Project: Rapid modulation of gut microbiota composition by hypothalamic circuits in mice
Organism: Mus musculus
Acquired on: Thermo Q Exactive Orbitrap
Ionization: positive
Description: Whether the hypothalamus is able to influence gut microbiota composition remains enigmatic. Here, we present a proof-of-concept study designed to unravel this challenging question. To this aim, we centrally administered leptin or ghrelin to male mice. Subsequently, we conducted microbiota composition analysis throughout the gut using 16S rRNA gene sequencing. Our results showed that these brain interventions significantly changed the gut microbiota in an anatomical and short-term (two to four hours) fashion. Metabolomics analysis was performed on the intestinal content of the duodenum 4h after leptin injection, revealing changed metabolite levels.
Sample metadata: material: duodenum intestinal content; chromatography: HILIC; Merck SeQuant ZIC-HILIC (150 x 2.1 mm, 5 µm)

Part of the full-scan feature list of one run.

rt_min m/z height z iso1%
11.55 90.9710 9.5e4 - -
11.61 442.0243 1.6e6 - -
11.61 64.0142 1.3e6 - -
11.61 308.9543 1.2e6 - -
11.61 64.0183 8.2e5 1 12
11.61 158.9579 6.5e5 - -
11.61 105.0473 5.2e5 - -
11.61 64.0193 2.2e5 - -
11.66 105.0385 9.5e5 - -
11.66 392.0340 5.7e5 - -
11.66 129.0659 5.7e5 - -
11.66 64.0301 5.6e5 - -
11.66 370.0521 4.5e5 - -
11.66 158.9722 3.9e5 - -
11.66 105.0367 2.8e5 - -
11.66 158.9738 2.3e5 - -
11.66 460.0216 2.3e5 - -
11.66 114.0620 1.9e5 - -
11.66 215.1026 1.3e5 - -
11.66 173.0299 1.1e5 - -
11.66 107.0604 9.1e4 - -
11.71 180.0866 1.7e6 1 8
11.71 94.0621 1.5e6 - -
11.71 501.0803 1.4e6 - -
11.71 121.0648 1.4e6 - -
11.71 569.0679 1.1e6 - -
11.71 365.1052 1.1e6 - -
11.71 127.0866 4.3e5 - -
11.71 160.0757 3.0e5 - -
11.71 161.1073 2.5e5 - -
11.71 132.1130 2.3e5 - -
11.71 201.1233 2.0e5 - -
11.71 195.1493 1.3e5 - -
11.71 129.0740 1.2e5 - -
11.71 137.0652 1.2e5 - -
11.71 181.1335 1.1e5 - -
11.71 118.0749 9.4e4 - -
11.71 124.0869 9.2e4 - -
11.77 230.0957 1.6e6 1 11
11.77 115.0696 1.4e6 - -
11.77 231.1702 1.3e6 - -
11.77 112.0506 2.5e5 - -
11.77 171.1128 1.2e5 - -
11.77 147.1153 1.2e5 - -
11.77 163.0866 1.2e5 - -
11.77 118.0652 1.1e5 - -
11.77 185.0921 8.9e4 - -
11.77 191.1179 8.8e4 - -
11.77 145.0496 7.8e4 - -
11.77 163.1230 6.6e4 - -
11.77 95.0492 6.4e4 - -
11.82 169.0583 7.3e5 - -
11.82 347.0249 2.1e5 - -
11.82 199.1078 2.0e5 - -
11.82 325.0430 2.0e5 - -
11.82 217.1045 1.5e5 - -
11.82 175.9542 1.1e5 - -
11.87 489.2803 1.9e5 - -
11.87 112.0870 9.9e4 - -
11.87 106.0528 8.5e4 - -
11.87 115.0503 6.1e4 - -
11.87 178.0863 5.9e4 - -
11.93 136.0618 1.6e6 - -
11.93 62.0603 1.0e6 - -
11.93 117.0659 9.9e5 - -
11.93 170.0924 5.9e5 - -
11.93 374.2032 5.8e5 - -
11.93 236.1492 3.8e5 - -
11.93 76.0417 3.7e5 - -
11.93 415.3023 2.6e5 - -
11.93 183.1129 2.1e5 - -
11.93 77.0364 1.9e5 - -
11.93 143.0816 1.9e5 - -
11.93 76.0214 1.8e5 - -
11.93 157.0973 1.6e5 - -
11.93 165.1023 1.4e5 - -
11.93 81.9880 1.3e5 - -
11.93 128.1071 1.2e5 - -
11.93 107.9669 1.2e5 - -
11.93 176.1073 1.1e5 - -
11.93 122.0271 1.1e5 - -
11.93 195.1130 9.2e4 - -
11.93 81.0252 6.9e4 - -
11.93 634.5394 5.6e4 - -
11.93 112.0951 5.4e4 - -
11.98 191.1026 1.5e6 - -
11.98 166.0533 1.1e6 - -
11.98 348.0701 5.9e5 - -
11.98 175.1075 2.9e5 - -
11.98 129.0547 1.9e5 - -
11.98 168.0767 1.8e5 - -
11.98 204.1343 1.3e5 - -
11.98 333.1767 1.2e5 - -
11.98 360.1875 1.1e5 - -
11.98 165.0952 8.2e4 - -
11.98 95.0635 5.1e4 - -
12.03 177.0247 1.2e6 - -
12.03 150.0138 1.0e6 - -
12.03 88.0394 6.2e5 - -
12.03 86.0600 4.6e5 - -
12.03 177.1022 4.5e5 - -
12.03 87.0553 2.6e5 - -
12.03 479.2979 2.5e5 - -
12.03 346.1718 1.7e5 - -
12.03 149.0743 1.1e5 - -
12.03 146.0601 7.8e4 - -
12.03 74.0713 7.1e4 - -
12.03 172.0968 6.6e4 - -
12.03 163.1158 6.1e4 - -
12.03 81.0643 6.0e4 - -
12.03 126.0219 5.8e4 - -
12.03 152.1071 5.5e4 - -
12.03 196.0969 4.6e4 - -
12.09 203.1026 8.8e5 - -
12.09 467.2975 7.3e5 - -
12.09 148.0969 5.4e5 - -
12.09 173.0210 5.0e5 - -
12.09 139.0552 4.9e5 - -
12.09 219.0975 4.3e5 - -
12.09 147.0844 4.1e5 - -
12.09 60.0447 4.1e5 - -
12.09 135.0916 3.7e5 - -
12.09 114.0628 3.7e5 - -
12.09 83.0578 3.5e5 - -
12.09 123.0917 3.3e5 - -
12.09 367.1431 2.0e5 - -
12.09 185.1284 1.6e5 - -
12.09 216.9848 1.6e5 - -
12.09 341.1815 1.5e5 - -
12.09 347.1923 1.4e5 - -
12.09 598.3198 1.3e5 - -
12.09 461.2351 1.3e5 - -
12.09 179.1036 1.1e5 - -
12.09 742.2970 8.2e4 - -
12.09 177.1387 5.2e4 - -
12.14 178.0086 2.3e5 - -
12.14 139.0866 2.0e5 - -
12.14 248.1237 1.8e5 - -
12.14 125.1074 1.7e5 - -
12.14 73.0761 1.5e5 - -
12.14 131.0837 8.4e4 - -
12.14 166.0934 8.0e4 - -
12.14 213.1233 7.5e4 - -
12.14 127.1229 6.9e4 - -
12.14 142.0613 5.6e4 - -
12.20 88.0757 1.1e6 - -
12.20 284.6490 5.4e5 2 25
12.20 75.0572 3.5e5 - -
12.20 590.2737 3.5e5 - -
12.20 75.0635 3.1e5 - -
12.20 142.0863 1.5e5 - -
12.20 148.0426 1.2e5 - -
12.20 140.0706 1.1e5 - -
12.20 147.0917 1.0e5 - -
12.20 127.0390 8.0e4 - -
12.20 167.1179 7.0e4 - -
12.20 206.1176 5.6e4 - -
12.20 142.0500 5.3e4 - -
12.20 156.1019 5.1e4 - -
12.25 221.1131 1.0e6 - -
12.25 244.1291 6.6e5 - -
12.25 522.2029 4.5e5 - -
12.25 387.2963 4.1e5 - -
12.25 527.1584 3.0e5 - -
12.25 130.0974 2.8e5 - -
12.25 158.9641 2.0e5 - -
12.25 137.1073 1.4e5 - -
12.25 114.0334 1.4e5 - -
12.25 155.0815 1.3e5 - -
12.25 120.1019 1.2e5 - -
12.25 326.1344 1.1e5 - -
12.25 103.0866 1.1e5 - -
12.25 164.1070 5.5e4 - -
12.25 178.1226 5.3e4 - -
12.25 189.1022 5.1e4 - -
12.25 122.0600 4.9e4 - -
12.25 179.0638 4.5e4 - -
12.25 136.0966 4.1e4 - -
12.30 100.0757 1.6e6 - -
12.30 218.1135 1.3e6 - -
12.30 141.1135 1.1e6 1 6
12.30 284.1257 4.3e5 - -
12.30 114.0621 3.6e5 - -
12.30 84.0444 1.9e5 - -
12.30 390.1981 1.5e5 - -
12.30 170.0812 1.1e5 - -
12.30 153.1022 1.1e5 - -
12.30 758.5686 9.3e4 - -
12.30 156.1383 9.3e4 - -
12.30 152.0221 8.3e4 - -
12.30 149.1074 7.8e4 - -
12.30 167.0819 7.3e4 - -
12.30 68.0496 5.3e4 - -
12.30 156.0768 4.8e4 - -
12.36 204.0979 1.5e6 - -
12.36 319.1610 8.9e5 - -
12.36 249.1078 3.9e5 - -
12.36 407.2652 2.6e5 - -
12.36 425.2506 1.9e5 - -
12.36 349.0542 1.2e5 - -
12.36 532.3247 1.0e5 - -
12.36 472.3489 7.0e4 - -
12.36 242.1496 4.5e4 - -
12.41 72.0809 1.8e6 - -
12.41 605.3657 6.5e5 - -
12.41 132.0972 3.9e5 - -
12.41 150.0764 2.1e5 - -
12.41 133.1076 8.6e4 - -
12.47 291.1631 6.4e5 - -
12.47 483.2926 1.4e5 - -
12.47 84.0663 6.3e4 - -
12.52 276.1579 1.1e6 - -
12.52 382.2443 2.4e5 - -
12.52 569.3267 2.0e5 2 62
12.52 430.3024 1.9e5 - -
12.52 435.2712 1.8e5 - -
12.52 555.3607 1.7e5 - -
12.52 247.1650 1.6e5 - -
12.52 230.1131 1.5e5 - -
12.52 229.1182 1.1e5 - -
12.52 528.2306 9.2e4 - -
12.52 360.1876 8.9e4 - -
12.52 306.1292 8.0e4 - -
12.52 124.0587 7.6e4 - -
12.52 96.0574 6.6e4 - -
12.52 518.3085 5.8e4 - -
12.52 222.1488 4.7e4 - -
12.57 522.2029 1.5e6 - -
12.57 401.2868 8.9e5 1 20
12.57 640.4391 7.3e5 1 36
12.57 499.2664 5.3e5 - -
12.57 594.3243 3.1e5 - -
12.57 333.1401 1.3e5 - -
12.57 204.0867 1.1e5 - -
12.57 80.0369 5.9e4 - -
12.57 133.0761 5.1e4 - -
12.57 504.3182 4.9e4 - -
12.57 151.1230 4.0e4 - -
12.63 113.0710 4.4e5 - -
12.63 114.0626 3.8e5 - -
12.63 554.3294 3.6e5 - -
12.63 205.0819 1.5e5 - -
12.63 472.3241 6.0e4 - -
12.63 92.0369 5.6e4 - -
12.63 172.0718 5.6e4 - -
12.63 116.0749 5.4e4 - -
12.63 100.0393 5.2e4 - -
12.68 133.0992 1.4e5 - -
12.68 118.0907 1.3e5 - -
12.68 119.0833 9.2e4 - -
12.68 166.0794 9.0e4 - -
12.68 166.0936 8.9e4 - -
12.68 116.0673 8.8e4 - -
12.68 116.0664 7.9e4 - -
12.68 118.0750 7.0e4 - -
12.68 158.0679 6.8e4 - -
12.74 238.0449 1.4e6 - -
12.74 146.0923 7.4e5 - -
12.74 248.1238 7.2e5 - -
12.74 498.3397 7.1e5 1 25
12.74 122.0813 2.9e5 - -
12.74 129.1022 2.7e5 - -
12.74 128.0818 1.7e5 - -
12.74 153.0659 1.3e5 - -
12.74 517.8213 1.1e5 - -
12.74 415.2912 8.8e4 - -
12.74 101.0710 7.9e4 - -
12.74 166.0725 4.0e4 - -
12.79 268.0943 9.8e5 - -
12.79 234.1083 9.0e5 - -
12.79 227.1445 7.5e5 - -
12.79 249.6733 3.8e5 - -
12.79 113.1074 2.8e5 - -
12.79 278.1344 2.5e5 - -
12.79 470.3335 1.5e5 - -
12.79 354.2132 1.2e5 - -
12.79 598.3666 1.2e5 - -
12.79 451.2662 7.3e4 - -
12.79 182.0304 5.4e4 - -
12.79 425.3367 5.1e4 - -
12.79 496.2868 4.4e4 - -
12.79 241.1295 4.3e4 - -
12.85 190.1074 4.1e4 - -
12.90 527.1582 3.1e5 - -
12.90 372.1874 1.6e5 - -
12.90 386.1853 1.1e5 - -
12.90 127.0389 5.3e4 - -
12.90 130.0611 5.2e4 - -
12.90 561.3390 4.0e4 - -
12.95 177.0870 1.1e6 - -
12.95 368.2289 2.3e5 - -
12.95 374.2842 1.5e5 - -
12.95 429.7375 1.5e5 - -
12.95 659.3873 1.3e5 - -
13.01 218.1135 1.6e6 - -
13.01 242.1150 1.4e6 - -
13.01 266.1596 1.4e6 1 10
13.01 169.0971 1.4e6 1 11
13.01 207.0975 1.4e6 1 6
13.01 126.0550 7.9e5 - -
13.01 700.4599 4.3e5 - -
13.01 152.0706 2.8e5 - -
13.01 110.0598 2.6e5 - -
13.01 177.1023 2.4e5 - -
13.01 474.3284 1.8e5 - -
13.01 151.0866 1.1e5 - -
13.01 602.2720 9.3e4 1 50
13.01 252.1440 8.5e4 - -
13.01 166.0929 4.3e4 - -
13.01 127.1229 4.3e4 - -
13.06 100.0757 1.6e6 - -
13.06 133.0607 1.1e6 - -
13.06 439.2660 6.0e5 1 23
13.06 258.1099 3.4e5 - -
13.06 517.7745 2.5e5 - -
13.06 235.0923 1.8e5 - -
13.06 114.0717 1.8e5 - -
13.06 421.2555 1.6e5 - -
13.06 107.9670 1.1e5 - -
13.06 81.0481 5.7e4 - -
13.06 86.0236 4.8e4 - -
13.06 158.0964 4.2e4 - -
13.06 138.0550 3.9e4 - -
13.12 319.1608 1.7e5 - -
13.17 204.0979 6.5e5 - -
13.17 387.2712 3.2e5 - -
13.17 469.2769 2.4e5 - -
13.17 419.2424 1.3e5 - -
13.17 547.3239 1.2e5 - -
13.17 158.9641 4.9e4 - -
13.22 126.0550 1.1e6 - -
13.22 373.2807 9.5e5 - -
13.22 248.1238 6.6e5 - -
13.22 401.2868 6.1e5 - -
13.22 110.0600 2.5e5 - -
13.22 61.0287 2.4e5 - -
13.22 132.1072 1.3e5 - -
13.22 444.3177 1.2e5 - -
13.22 142.9480 7.6e4 - -
13.22 166.0936 6.6e4 - -
13.28 375.2235 2.0e5 - -
13.28 114.0990 1.3e5 - -
13.28 224.1129 1.1e5 - -
13.28 156.0766 6.4e4 - -
13.33 540.3140 1.5e6 1 28
13.33 137.0458 9.7e5 - -
13.33 484.3239 2.5e5 - -
13.33 105.0660 1.6e5 - -
13.33 458.3085 1.4e5 - -
13.33 601.3342 1.2e5 - -
13.33 460.3120 1.2e5 - -
13.33 168.1230 1.0e5 - -
13.33 130.1087 9.4e4 - -
13.33 228.1956 6.0e4 - -
13.33 122.0601 4.2e4 - -
13.38 114.0624 3.9e5 - -
13.38 114.0696 3.9e5 - -
13.38 552.3137 3.4e5 - -
13.38 122.0812 1.8e5 - -
13.38 114.0340 1.6e5 - -
13.38 90.0580 1.5e5 - -
13.38 90.0325 6.5e4 - -
13.44 83.0577 6.3e5 - -
13.44 131.0815 5.7e5 - -
13.44 234.1084 4.7e5 - -
13.44 276.6607 4.5e5 - -
13.44 86.0712 3.3e5 - -
13.44 541.3447 2.8e5 - -
13.44 83.0811 2.6e5 - -
13.44 83.0404 2.6e5 - -
13.44 401.2342 2.5e5 - -
13.44 442.3017 2.5e5 - -
13.44 166.0264 1.8e5 - -
13.44 83.0562 1.4e5 - -
13.44 110.0202 1.2e5 - -
13.44 106.0526 1.0e5 - -
13.44 115.0723 6.6e4 - -
13.44 195.0876 4.9e4 - -
13.49 124.9991 1.7e6 - -
13.49 184.0732 1.5e6 - -
13.49 64.5264 1.5e6 - -
13.49 104.1071 1.0e6 - -
13.49 591.3497 9.3e5 1 28
13.49 382.2261 7.2e5 2 49
13.49 296.1786 5.5e5 - -
13.49 98.9833 4.5e5 - -
13.49 371.1688 4.4e5 - -
13.49 387.2960 4.0e5 - -
13.49 117.0658 3.3e5 - -
13.49 397.2188 2.4e5 - -
13.49 305.1452 1.7e5 - -
13.49 644.3989 1.7e5 - -
13.49 64.7772 1.7e5 - -
13.49 221.6548 1.6e5 - -
13.49 443.5885 1.5e5 - -
13.49 173.1285 1.3e5 - -
13.49 300.2006 9.8e4 - -
13.49 159.1128 9.5e4 - -
13.49 123.0993 9.4e4 - -
13.49 357.3553 8.0e4 - -
